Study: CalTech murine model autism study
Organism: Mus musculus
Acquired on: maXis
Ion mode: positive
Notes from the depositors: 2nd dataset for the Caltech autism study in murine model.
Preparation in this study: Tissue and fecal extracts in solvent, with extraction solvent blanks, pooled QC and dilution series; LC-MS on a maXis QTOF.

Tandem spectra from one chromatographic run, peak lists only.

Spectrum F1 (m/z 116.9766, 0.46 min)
mz <- c(116.9774, 116.1411, 116.0711)
intensity <- c(25, 8, 100)

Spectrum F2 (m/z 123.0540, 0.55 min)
mz <- c(123.0559, 97.0266)
intensity <- c(100, 8)

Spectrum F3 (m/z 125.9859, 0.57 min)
mz <- c(102.9688, 84.9596)
intensity <- c(9, 100)

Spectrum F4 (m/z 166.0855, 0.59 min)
mz <- c(166.0836, 164.0172, 162.0051, 149.0569, 149.0058, 146.0060, 143.9979, 140.0792, 133.0159, 132.9804, 131.0539, 125.9848, 124.0784, 123.0437, 122.1327, 120.0801, 120.0500, 110.1384, 102.9682, 95.0457, 93.0681, 86.9549, 84.9599)
intensity <- c(60, 5, 11, 4, 5, 4, 7, 5, 4, 5, 8, 14, 4, 19, 3, 100, 5, 3, 11, 5, 3, 5, 20)

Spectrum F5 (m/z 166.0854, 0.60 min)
mz <- c(166.0837, 162.0053, 154.9860, 148.9738, 148.1104, 147.0470, 146.1352, 146.0072, 143.9958, 143.9671, 139.0178, 138.9940, 133.9851, 125.9790, 123.0423, 121.0819, 120.9813, 120.0789, 119.0507, 106.0321, 102.9760, 86.9892, 84.9582)
intensity <- c(87, 14, 2, 4, 3, 7, 3, 5, 9, 5, 4, 5, 9, 14, 17, 4, 4, 100, 5, 4, 6, 4, 23)

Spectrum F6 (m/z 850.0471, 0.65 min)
mz <- c(850.0515, 814.5606, 808.9917, 808.0013, 807.8438, 755.1080, 732.1186, 732.0611, 697.4306, 686.8194, 675.9745, 660.0313, 632.1827, 614.1350, 610.9066, 604.8307, 595.6702, 581.8177, 576.0668, 573.0922, 564.9717, 563.9280, 523.9568, 478.9128, 477.4350, 476.1935, 429.9482, 415.1918, 367.0624, 349.9913, 341.0558, 339.9918, 284.1009, 247.9285, 245.9240, 101.0023)
intensity <- c(71, 9, 40, 100, 13, 9, 14, 12, 9, 10, 11, 13, 13, 10, 13, 10, 11, 10, 9, 11, 9, 18, 21, 15, 9, 11, 12, 15, 13, 13, 10, 9, 13, 11, 10, 13)

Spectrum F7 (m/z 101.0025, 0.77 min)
mz <- c(101.0034, 97.0241, 88.0213, 84.0772, 81.9335)
intensity <- c(100, 8, 17, 8, 4)

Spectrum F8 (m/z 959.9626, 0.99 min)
mz <- c(959.9680, 957.9880, 957.8851, 911.6306, 874.8052, 870.5986, 865.9003, 762.9507, 751.0719, 724.9485, 707.8588, 703.8483, 702.0408, 695.1270, 671.0848, 658.7031, 658.0460, 607.7269, 599.9833, 560.0958, 500.0662, 489.5638, 426.9247, 415.9873, 375.7427, 375.3897, 375.2661, 373.9641, 366.1277, 309.0803, 292.0382, 291.0735, 159.0259)
intensity <- c(100, 20, 10, 5, 7, 7, 5, 13, 6, 6, 8, 8, 5, 5, 12, 8, 11, 5, 9, 9, 9, 9, 7, 10, 5, 8, 9, 6, 10, 8, 7, 21, 14)

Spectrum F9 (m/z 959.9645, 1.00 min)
mz <- c(959.9682, 957.9644, 956.3550, 913.0054, 907.7656, 831.0524, 826.9644, 754.2505, 750.0141, 743.6466, 732.3527, 711.0501, 705.9183, 675.1226, 663.8101, 653.8732, 602.9459, 563.9545, 563.8492, 528.3992, 488.7509, 481.0302, 457.9679, 400.8061, 398.9098, 307.0432, 291.0611, 137.0435)
intensity <- c(100, 14, 7, 6, 5, 7, 8, 6, 8, 10, 8, 12, 8, 8, 8, 9, 18, 4, 6, 9, 8, 9, 7, 14, 5, 6, 18, 10)

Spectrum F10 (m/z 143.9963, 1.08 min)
mz <- c(143.9961, 134.9979, 126.9574, 125.9899, 123.0026, 120.9766, 118.9642, 116.9843, 116.9680, 102.9676, 98.9751, 88.9329, 87.0411, 85.1128, 84.9589, 83.0197)
intensity <- c(40, 11, 5, 13, 14, 9, 13, 9, 12, 9, 13, 7, 16, 6, 100, 7)

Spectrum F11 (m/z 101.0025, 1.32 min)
mz <- c(101.0027, 96.9971, 88.0215)
intensity <- c(100, 9, 15)

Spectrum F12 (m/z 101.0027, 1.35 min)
mz <- c(101.0028, 100.0211)
intensity <- c(100, 8)

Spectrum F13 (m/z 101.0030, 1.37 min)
mz <- c(101.0038, 89.0239, 88.0120, 79.0189)
intensity <- c(100, 13, 15, 13)

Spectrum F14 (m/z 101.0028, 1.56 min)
mz <- c(101.0032, 97.0055, 95.1171, 95.0075, 88.0229, 86.0230, 79.0165)
intensity <- c(100, 8, 7, 8, 34, 8, 6)

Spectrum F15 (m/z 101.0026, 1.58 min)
mz <- c(101.0029, 97.9909, 95.0124, 88.0234, 79.0184)
intensity <- c(100, 6, 11, 12, 8)

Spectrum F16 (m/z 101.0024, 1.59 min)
mz <- c(101.0033, 98.9903, 98.9751, 98.0296, 97.9886, 97.0281, 88.0263, 79.0163)
intensity <- c(100, 10, 5, 10, 7, 18, 9, 8)

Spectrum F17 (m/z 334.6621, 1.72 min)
mz <- c(334.6638, 327.1667, 326.6816, 322.8399, 309.1653, 285.1819, 284.1010, 279.8236, 275.1440, 249.1396, 248.1449, 244.1602, 235.1095, 217.7590, 213.1215, 212.1126, 209.1445, 204.1306, 174.0573, 167.0799, 159.0737, 159.0590, 155.0784, 154.0994, 143.1158, 136.0771, 130.1084, 130.0864, 130.0499, 120.0793, 116.0686, 110.0699, 102.0527, 86.0951, 85.0110, 84.0472)
intensity <- c(100, 7, 8, 6, 7, 5, 13, 7, 7, 11, 14, 5, 7, 5, 6, 7, 5, 15, 7, 6, 6, 5, 8, 6, 7, 11, 7, 10, 8, 7, 7, 19, 6, 7, 5, 7)

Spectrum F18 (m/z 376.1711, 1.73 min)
mz <- c(376.1693, 374.6654, 374.1951, 367.1796, 367.1014, 366.7089, 365.8506, 364.1058, 357.1786, 353.1721, 351.8519, 286.1395, 278.1415, 277.1325, 264.1482, 260.1271, 251.0723, 245.1191, 242.0746, 239.1539, 229.1188, 215.1199, 202.1254, 201.1229, 201.0973, 197.1016, 193.1018, 173.0961, 155.1141, 148.0634, 145.0591, 136.0750, 111.0963, 110.0685, 86.0921)
intensity <- c(88, 23, 23, 15, 18, 19, 18, 18, 22, 17, 16, 15, 18, 17, 19, 20, 15, 23, 19, 15, 53, 23, 15, 100, 16, 21, 23, 19, 18, 20, 20, 22, 23, 23, 24)

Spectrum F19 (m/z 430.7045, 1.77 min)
mz <- c(430.7069, 429.1719, 428.1732, 419.2038, 418.7643, 409.7026, 405.2017, 401.1935, 381.7018, 322.6644, 300.0895, 287.1538, 285.1428, 267.0474, 257.1412, 256.1341, 244.1314, 233.1284, 231.0608, 225.1793, 217.0893, 212.1132, 201.1263, 196.0676, 185.0985, 175.1176, 173.0427, 169.0966, 150.0960, 146.0661, 141.0645, 139.0490, 130.0831, 129.0998, 110.0708, 86.0959)
intensity <- c(100, 4, 4, 3, 3, 4, 4, 4, 3, 3, 3, 4, 4, 4, 5, 3, 4, 3, 4, 3, 5, 4, 6, 4, 5, 9, 3, 3, 3, 3, 3, 3, 8, 4, 8, 4)

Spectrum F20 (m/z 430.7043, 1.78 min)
mz <- c(430.7050, 429.1287, 428.7460, 428.1487, 427.7621, 426.1428, 422.1789, 407.7041, 401.2097, 389.1101, 385.1582, 380.1769, 343.6852, 334.7013, 289.1590, 262.1344, 258.1643, 250.9845, 230.1179, 229.1223, 222.1222, 217.0860, 182.0992, 175.1211, 175.0712, 174.1317, 173.1298, 173.0900, 137.0786, 136.0791, 129.1035, 126.0533, 116.0711, 113.0692, 110.0711, 84.0810)
intensity <- c(100, 9, 14, 13, 13, 14, 9, 12, 9, 9, 11, 12, 9, 11, 14, 11, 9, 8, 10, 10, 9, 10, 9, 23, 12, 9, 11, 9, 9, 17, 11, 14, 11, 20, 30, 10)

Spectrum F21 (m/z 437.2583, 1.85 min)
mz <- c(437.2591, 435.7132, 435.2643, 435.2397, 435.2117, 434.7724, 426.7199, 420.2196, 419.1965, 417.7133, 394.2514, 387.2029, 378.7431, 360.8181, 355.1481, 340.1105, 307.1254, 281.1218, 270.1458, 253.1657, 243.1324, 223.1491, 201.1247, 173.0930, 171.1110, 159.1188, 147.1128, 145.0584, 141.1081, 130.0454, 110.0710, 86.0959, 84.0791)
intensity <- c(100, 6, 8, 8, 7, 6, 4, 5, 5, 7, 4, 4, 4, 5, 5, 4, 6, 6, 4, 6, 4, 5, 12, 4, 5, 5, 4, 5, 4, 9, 6, 16, 6)

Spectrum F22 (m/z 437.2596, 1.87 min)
mz <- c(437.2612, 435.7169, 435.2682, 435.2391, 434.8831, 434.7235, 418.1841, 417.7056, 400.1233, 399.2232, 397.2162, 387.1530, 353.7496, 328.1765, 325.2217, 325.0940, 316.1007, 314.9975, 311.1616, 306.0431, 272.1726, 253.1670, 230.1400, 215.1346, 215.0649, 212.1288, 201.1373, 185.0947, 178.0514, 175.1212, 173.1310, 158.0935, 129.0985, 129.0797, 120.0797, 116.0709)
intensity <- c(100, 31, 14, 23, 18, 17, 17, 15, 30, 13, 18, 14, 12, 13, 12, 13, 11, 12, 11, 11, 14, 20, 11, 13, 12, 10, 10, 10, 44, 16, 14, 18, 31, 10, 22, 14)

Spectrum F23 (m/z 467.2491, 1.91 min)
mz <- c(467.2476, 465.5647, 465.1680, 464.2373, 463.9211, 461.2197, 447.1910, 446.2182, 436.9853, 436.8658, 435.6807, 418.1580, 390.1497, 384.1888, 377.1484, 368.6798, 362.2119, 320.2007, 319.2123, 271.1877, 245.0815, 220.1041, 201.1218, 191.1150, 188.1068, 183.1121, 176.1283, 158.0956, 151.0880, 139.0882, 138.0880, 136.0769, 129.0991, 127.0471, 86.0967)
intensity <- c(100, 6, 7, 5, 6, 4, 7, 5, 4, 5, 5, 5, 5, 5, 4, 4, 8, 6, 5, 8, 5, 5, 9, 7, 4, 7, 5, 4, 4, 5, 4, 8, 4, 4, 5)

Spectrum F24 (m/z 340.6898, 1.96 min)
mz <- c(340.6891, 339.1807, 338.2198, 335.8535, 334.7823, 331.6819, 331.3741, 330.1429, 310.1692, 300.2012, 299.2631, 297.1508, 293.1590, 286.0684, 275.8141, 258.1482, 258.1204, 245.1530, 244.1760, 227.1128, 205.0956, 204.1100, 201.1209, 201.0977, 177.1066, 177.0596, 174.1253, 173.1264, 166.0860, 163.0796, 129.0996, 120.0782, 118.1008, 110.0761, 86.0977, 85.0304)
intensity <- c(100, 10, 13, 10, 9, 13, 13, 17, 10, 11, 9, 9, 10, 11, 8, 12, 12, 13, 9, 10, 9, 9, 29, 11, 8, 11, 11, 20, 32, 10, 10, 17, 9, 9, 33, 10)

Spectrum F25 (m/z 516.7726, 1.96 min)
mz <- c(516.7751, 514.9458, 514.7495, 514.2852, 514.2512, 508.9502, 476.5241, 461.7151, 433.1260, 394.2107, 374.1579, 373.1635, 347.1745, 322.1760, 279.0520, 277.0904, 275.1048, 269.1481, 246.0864, 240.1308, 229.0802, 222.1195, 215.1043, 214.0789, 203.1108, 201.1261, 189.0827, 185.0892, 178.0583, 175.1190, 173.1246, 171.0765, 161.0930, 145.0597, 136.0692, 86.0993)
intensity <- c(100, 26, 19, 27, 15, 15, 25, 21, 17, 14, 15, 19, 19, 14, 15, 18, 13, 13, 12, 17, 12, 12, 15, 14, 17, 15, 17, 17, 14, 22, 21, 16, 15, 13, 14, 20)

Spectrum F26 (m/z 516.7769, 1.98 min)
mz <- c(516.7790, 515.2680, 514.7593, 514.2847, 513.6800, 507.7756, 503.7745, 494.1823, 420.9038, 401.2089, 400.2189, 379.0029, 375.1776, 357.2378, 346.9776, 309.1108, 300.1664, 298.1745, 261.1149, 256.1664, 254.1499, 253.1480, 240.1261, 223.1665, 217.0814, 203.1077, 201.1468, 200.1030, 161.0891, 157.0984, 145.0639, 143.0764, 130.0491, 116.0694, 105.0720, 84.0787)
intensity <- c(100, 28, 14, 21, 10, 16, 9, 13, 9, 10, 9, 9, 9, 9, 9, 12, 12, 11, 10, 9, 11, 11, 11, 10, 12, 10, 9, 10, 10, 9, 16, 18, 13, 19, 9, 14)

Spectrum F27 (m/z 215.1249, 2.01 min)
mz <- c(215.1260, 209.9792, 208.1270, 196.9168, 169.9364, 167.9892, 140.9981, 131.9296, 99.0426)
intensity <- c(100, 3, 4, 4, 3, 3, 5, 6, 4)

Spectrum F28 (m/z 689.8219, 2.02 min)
mz <- c(689.8264, 687.8299, 687.3513, 687.2870, 686.8624, 686.3814, 686.3441, 659.2931, 654.3640, 644.3200, 619.6658, 588.2749, 547.2086, 527.0292, 525.1862, 510.6571, 494.5396, 436.2468, 417.1633, 400.1191, 387.1552, 339.1905, 308.6657, 274.1421, 258.1613, 248.1026, 246.1018, 235.1414, 217.1294, 204.0865, 197.1354, 189.0852, 181.0619, 155.0825, 127.0533, 120.0819)
intensity <- c(100, 28, 28, 31, 24, 42, 28, 27, 20, 20, 28, 21, 22, 19, 22, 24, 21, 39, 20, 21, 24, 20, 22, 26, 19, 21, 35, 22, 27, 21, 19, 21, 20, 48, 22, 23)

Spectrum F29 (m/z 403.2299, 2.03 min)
mz <- c(403.2299, 401.7153, 401.1792, 400.7376, 398.7364, 375.1869, 365.6812, 312.1914, 303.1764, 286.1327, 272.1679, 257.1563, 255.1422, 243.1336, 233.1649, 201.1205, 181.0899, 175.1168, 173.1291, 158.0904, 149.0811, 143.1177, 136.0759, 104.0513, 101.0687, 86.0969)
intensity <- c(57, 15, 22, 11, 14, 11, 11, 13, 12, 18, 15, 11, 23, 23, 11, 92, 14, 21, 100, 14, 12, 12, 25, 11, 25, 59)

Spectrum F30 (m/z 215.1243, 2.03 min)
mz <- c(215.1253, 194.9915, 176.0169, 169.9993, 140.0686, 102.9705, 97.0969, 84.0466)
intensity <- c(100, 3, 13, 5, 4, 6, 6, 7)

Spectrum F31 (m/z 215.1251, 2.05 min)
mz <- c(215.1246, 206.0233, 186.0067, 185.0785, 181.1087, 175.1155, 173.9849, 172.9627, 168.0032, 167.9686, 162.0981, 148.9667, 142.9558, 139.1134, 138.0556, 136.0760, 117.0859, 99.0437, 84.9617)
intensity <- c(100, 8, 13, 12, 6, 10, 6, 10, 15, 5, 11, 7, 9, 10, 7, 13, 9, 7, 12)

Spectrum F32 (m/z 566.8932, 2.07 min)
mz <- c(566.8926, 565.3091, 565.1528, 565.1007, 564.9511, 564.8956, 564.6967, 564.3167, 564.2802, 564.0291, 563.6882, 563.4926, 563.2867, 560.5900, 548.1451, 547.1456, 546.0793, 539.8719, 529.1315, 481.9242, 480.7525, 480.2449, 410.0989, 409.0927, 361.0678, 337.0713, 313.0696, 296.0645, 295.0629, 244.0924, 217.0810, 173.1261, 172.0734, 136.0755, 129.1016, 106.0494)
intensity <- c(23, 15, 100, 16, 23, 29, 23, 24, 20, 16, 18, 27, 39, 15, 15, 56, 19, 15, 26, 29, 19, 30, 19, 20, 15, 29, 15, 19, 34, 21, 22, 15, 15, 15, 26, 56)

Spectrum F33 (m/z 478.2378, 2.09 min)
mz <- c(478.2326, 476.7104, 476.2448, 476.2066, 475.2673, 475.0040, 473.9843, 473.6721, 447.1587, 438.2098, 409.1975, 398.2346, 391.1944, 375.1975, 359.1544, 234.1437, 219.0804, 213.1613, 211.0740, 187.1373, 173.0906, 171.0745, 158.0907, 143.0780, 141.1053, 136.0777, 130.0848, 130.0482, 129.1007, 126.0523, 120.0801, 116.0729, 104.0534, 102.0587, 86.0965, 85.0325)
intensity <- c(32, 20, 24, 20, 27, 31, 40, 20, 23, 17, 16, 16, 24, 25, 17, 19, 23, 17, 16, 19, 17, 24, 16, 18, 19, 20, 17, 30, 100, 19, 21, 17, 51, 19, 40, 16)

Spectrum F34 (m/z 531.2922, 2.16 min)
mz <- c(531.2913, 528.7769, 528.7426, 528.2697, 504.5554, 495.2479, 480.2462, 475.2801, 472.2397, 439.7273, 430.2418, 427.2560, 383.1692, 360.2555, 330.2001, 285.1620, 263.0978, 250.1273, 246.1238, 245.0947, 226.1614, 217.1344, 201.1225, 197.0522, 181.0902, 159.1124, 159.0896, 147.1098, 141.0671, 133.0745, 129.0999, 120.0802, 104.0545, 86.0961)
intensity <- c(100, 3, 6, 4, 3, 3, 5, 4, 3, 5, 5, 3, 4, 3, 3, 4, 5, 4, 4, 8, 3, 4, 6, 3, 4, 3, 3, 5, 4, 3, 5, 7, 4, 11)

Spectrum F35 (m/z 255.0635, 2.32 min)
mz <- c(255.0636, 232.0245, 228.0742, 227.0725, 213.1384, 212.9686, 200.0766, 196.9544, 196.0194, 194.9587, 178.9345, 177.0435, 177.0140, 168.9310, 158.0667, 136.0708, 134.9530, 123.0803)
intensity <- c(100, 8, 5, 10, 6, 9, 18, 19, 11, 8, 7, 12, 8, 8, 9, 9, 5, 8)

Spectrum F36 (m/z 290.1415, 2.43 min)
mz <- c(290.1407, 277.1990, 273.1174, 266.9329, 259.0620, 249.0597, 244.1392, 240.0548, 232.9485, 231.1677, 230.9783, 215.9321, 212.1111, 209.0816, 188.9246, 184.0758, 174.0365, 173.1181, 170.9581, 163.0729, 155.0132, 154.1229, 152.0592, 147.0637, 132.0082, 125.0429, 121.0138, 115.0734, 107.0819, 104.9999, 102.9987, 98.9774, 93.0680, 88.0775, 86.0961, 86.0073)
intensity <- c(100, 6, 14, 4, 5, 9, 13, 5, 5, 9, 4, 5, 4, 7, 5, 5, 5, 7, 5, 4, 9, 7, 4, 9, 8, 5, 8, 4, 7, 5, 5, 7, 4, 8, 5, 11)

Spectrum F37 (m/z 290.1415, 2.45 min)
mz <- c(290.1418, 283.1475, 270.8568, 269.0137, 265.0215, 264.9375, 245.1314, 242.9908, 239.1116, 232.0162, 230.1225, 225.1029, 222.9946, 222.0760, 221.0479, 206.0401, 202.1039, 201.0939, 198.0637, 197.0106, 195.0068, 180.0734, 159.1147, 147.0520, 138.9983, 137.0997, 137.0194, 136.0253, 127.0709, 121.0107, 114.0179, 113.0968, 110.0700, 109.0927, 103.0587, 97.0116)
intensity <- c(100, 11, 20, 12, 9, 9, 8, 11, 10, 14, 11, 9, 9, 13, 11, 12, 10, 13, 9, 9, 9, 14, 8, 9, 9, 9, 11, 10, 8, 12, 9, 10, 9, 14, 8, 12)

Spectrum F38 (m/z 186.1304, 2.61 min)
mz <- c(186.1284, 182.1203, 181.9481, 181.1237, 181.0868, 181.0146, 180.0100, 164.1124, 164.0291, 163.9534, 163.9094, 163.1146, 163.0038, 162.0054, 159.0832, 157.1405, 156.9610, 145.1046, 135.9381, 135.0707, 127.0963, 125.9869, 116.9487, 114.9852, 107.0504, 98.9775, 98.0170, 79.0225, 77.0245)
intensity <- c(27, 4, 8, 47, 6, 7, 5, 19, 6, 5, 8, 100, 8, 6, 6, 6, 6, 17, 6, 8, 6, 5, 8, 5, 6, 6, 6, 6, 6)

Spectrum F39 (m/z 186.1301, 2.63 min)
mz <- c(186.1287, 182.1211, 181.1241, 181.0309, 179.9409, 175.0744, 169.1284, 167.1380, 165.1137, 164.1148, 164.0590, 163.9368, 163.1138, 163.0139, 146.9533, 146.0047, 145.1027, 143.9816, 137.0578, 128.0207, 127.0914, 126.0217, 125.0600, 124.0913, 107.0554, 102.0622, 100.0613, 84.9586, 77.0042)
intensity <- c(75, 7, 46, 6, 6, 7, 10, 5, 4, 7, 7, 5, 100, 12, 8, 11, 57, 6, 7, 9, 21, 7, 6, 5, 17, 6, 9, 7, 8)

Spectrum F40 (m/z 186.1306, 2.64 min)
mz <- c(186.1303, 183.1270, 181.1228, 181.1052, 171.9008, 169.1212, 168.1153, 165.1165, 164.1177, 163.1142, 163.0913, 163.0020, 162.0345, 161.9694, 161.9487, 161.0972, 158.9998, 157.0999, 145.1090, 140.9951, 129.9689, 127.0972, 125.0565, 125.0275, 115.0740, 98.0602, 91.0312, 89.0397, 75.0247)
intensity <- c(48, 6, 25, 12, 6, 4, 5, 6, 16, 100, 9, 6, 3, 6, 4, 5, 7, 5, 16, 5, 4, 10, 3, 6, 4, 7, 6, 7, 2)
